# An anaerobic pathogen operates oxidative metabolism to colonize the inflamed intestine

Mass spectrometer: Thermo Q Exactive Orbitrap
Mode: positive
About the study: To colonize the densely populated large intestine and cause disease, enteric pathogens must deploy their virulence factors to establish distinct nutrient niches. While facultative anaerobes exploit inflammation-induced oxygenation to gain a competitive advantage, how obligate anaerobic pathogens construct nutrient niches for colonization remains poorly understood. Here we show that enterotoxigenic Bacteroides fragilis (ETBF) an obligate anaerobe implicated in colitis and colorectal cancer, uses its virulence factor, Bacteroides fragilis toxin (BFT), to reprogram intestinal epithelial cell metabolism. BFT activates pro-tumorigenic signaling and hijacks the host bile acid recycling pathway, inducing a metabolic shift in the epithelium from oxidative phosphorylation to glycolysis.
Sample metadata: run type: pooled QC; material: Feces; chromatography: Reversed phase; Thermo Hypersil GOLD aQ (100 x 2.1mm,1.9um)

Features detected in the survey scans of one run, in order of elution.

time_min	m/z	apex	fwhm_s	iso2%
10.80	325.1506	9.7e5	3	-
10.81	83.0609	1.0e6	3	-
10.84	118.0862	2.1e6	3	-
10.84	651.3599	1.3e6	10	-
10.86	118.0862	2.1e6	1	-
10.91	118.0861	2.1e6	2	-
10.92	260.1492	1.2e6	4	-
10.96	118.0861	2.1e6	2	-
10.96	83.0609	1.1e6	8	-
10.99	613.2822	1.0e6	3	8
10.99	83.0608	1.1e6	4	-
11.01	255.0650	2.1e6	1	-
11.01	319.1651	1.4e6	3	-
11.02	118.0861	2.2e6	2	-
11.06	277.0469	3.8e6	2	-
11.06	83.0608	1.4e6	1	-
11.07	531.1049	4.0e6	3	-
11.07	83.0608	1.5e6	4	-
11.08	85.0845	9.8e5	7	-
11.08	278.0502	8.3e5	3	-
11.08	106.0862	8.1e5	8	-
11.09	218.2114	8.0e5	3	-
11.10	118.0861	2.5e6	6	-
11.10	549.3202	1.1e6	3	-
11.12	262.1648	1.4e6	4	-
11.12	441.2018	2.8e6	3	4
11.14	531.3098	2.1e6	4	5
11.14	616.2218	1.3e6	4	-
11.14	594.2400	1.3e6	3	6
11.14	628.2928	8.7e5	3	-
11.15	83.0608	1.1e6	2	-
11.17	118.0861	2.3e6	3	-
11.19	433.1732	9.3e5	3	-
11.20	257.0807	7.3e6	1	-
11.20	711.7035	1.8e6	3	-
11.22	83.0608	1.2e6	3	-
11.22	489.3071	9.1e5	8	-
11.22	260.1492	1.5e6	3	-
11.22	216.1595	7.9e5	3	-
11.23	118.0861	2.2e6	6	-
11.24	83.0608	1.1e6	1	-
11.26	349.2584	1.1e6	3	-
11.26	83.0609	9.7e5	3	-
11.27	434.1809	8.8e5	3	4
11.27	613.2824	9.6e5	3	9
11.29	287.0549	1.0e6	3	-
11.30	118.0861	2.3e6	1	-
11.32	612.3716	3.8e6	4	-
11.32	83.0609	1.2e6	2	-
11.34	118.0862	2.2e6	4	-
11.34	83.0609	1.1e6	3	-
11.34	533.3256	1.0e6	3	5
11.36	643.2928	8.4e5	3	8
11.37	442.1642	4.0e6	3	5
11.37	464.1463	1.8e6	3	4
11.37	990.9536	1.8e6	3	-
11.37	664.8276	1.6e6	3	-
11.41	118.0861	2.3e6	3	-
11.43	740.4297	1.1e6	3	-
11.44	903.3782	9.7e5	2	17
11.44	463.1837	3.0e6	4	4
11.48	118.0861	2.3e6	2	-
11.48	319.1651	1.2e6	3	-
11.48	307.0575	7.9e5	4	-
11.55	475.1234	7.9e5	3	-
11.57	349.2582	2.3e6	3	2
11.58	618.2374	2.3e6	9	-
11.58	516.2988	9.9e5	5	-
11.59	498.2881	5.7e6	6	4
11.59	927.9325	1.5e6	4	-
11.59	83.0608	1.4e6	14	-
11.59	919.4191	1.3e6	5	-
11.60	596.2557	2.6e6	5	9
11.60	945.4607	1.0e6	5	-
11.61	944.9591	1.3e6	5	-
11.61	650.3894	8.8e5	3	-
11.65	480.2777	1.9e6	7	6
11.66	403.1022	1.5e6	3	-
11.66	83.0608	1.2e6	1	-
11.67	118.0861	1.9e6	3	-
11.67	825.5077	8.8e5	3	12
11.68	627.5371	1.7e6	3	-
11.68	627.7378	1.2e6	3	-
11.69	523.1158	1.0e6	3	-
11.69	627.3366	9.5e5	3	-
11.69	627.9384	8.1e5	3	-
11.69	118.0861	2.2e6	3	-
11.69	784.1696	1.6e6	3	-
11.69	783.9189	1.1e6	2	-
11.70	321.1808	2.0e6	3	-
11.73	118.0861	2.3e6	2	-
11.74	309.0869	1.7e6	4	-
11.78	118.0861	2.2e6	3	-
11.88	480.2778	4.0e6	3	4
11.88	118.0861	2.3e6	3	-
11.88	591.3176	1.3e6	4	6
11.88	336.2378	9.8e5	3	-
11.88	319.2114	8.7e5	3	-
11.88	538.2808	1.5e6	3	5
11.88	83.0609	1.4e6	13	-
